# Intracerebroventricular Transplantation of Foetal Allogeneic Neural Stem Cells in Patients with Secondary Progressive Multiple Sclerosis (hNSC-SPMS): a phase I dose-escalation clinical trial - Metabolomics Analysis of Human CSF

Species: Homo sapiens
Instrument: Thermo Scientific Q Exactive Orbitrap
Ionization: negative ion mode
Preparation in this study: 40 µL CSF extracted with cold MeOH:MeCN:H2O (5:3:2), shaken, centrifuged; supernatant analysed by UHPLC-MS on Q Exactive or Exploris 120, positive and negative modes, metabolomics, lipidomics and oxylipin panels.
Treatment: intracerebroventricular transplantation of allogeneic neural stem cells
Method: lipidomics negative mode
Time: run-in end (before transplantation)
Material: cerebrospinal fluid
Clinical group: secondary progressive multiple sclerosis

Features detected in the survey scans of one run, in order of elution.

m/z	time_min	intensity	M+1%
532.9834	0.38	3.0e5	-
450.9803	0.38	2.5e5	-
696.9899	0.38	2.4e5	-
225.0074	0.38	2.3e5	-
222.9365	0.38	2.0e5	-
368.9770	0.38	1.9e5	-
590.9679	0.38	1.6e5	-
672.9715	0.38	1.5e5	-
566.9233	0.38	1.4e5	-
246.9812	0.40	6.3e5	-
286.9740	0.40	1.4e5	-
261.0985	0.42	5.0e5	-
365.0318	0.43	1.4e5	20
447.0350	0.43	1.3e5	27
283.0288	0.46	2.0e5	16
165.0400	0.53	3.5e6	5
149.0085	0.53	2.2e6	3
166.0396	0.53	3.6e5	7
150.0081	0.53	2.2e5	-
241.0388	0.54	2.3e5	-
178.0978	0.74	1.6e5	-
307.0397	1.08	2.3e5	13
222.6779	1.10	3.6e5	-
223.3757	1.12	5.2e5	16
222.6835	1.12	3.0e5	-
239.4454	1.12	1.6e5	16
222.6788	1.18	2.2e5	-
222.6832	1.20	1.4e5	-
223.3745	1.24	2.3e5	-
222.6794	1.24	2.1e5	-
202.0257	1.26	2.6e5	21
222.6789	1.31	3.7e5	9
223.3748	1.32	5.3e5	17
239.4444	1.32	1.6e5	14
222.6839	1.34	2.3e5	-
223.3788	1.35	1.7e5	-
318.0362	1.36	1.8e5	-
317.0369	1.37	8.8e5	-
331.0527	1.37	1.6e5	26
319.0336	1.38	1.3e5	14
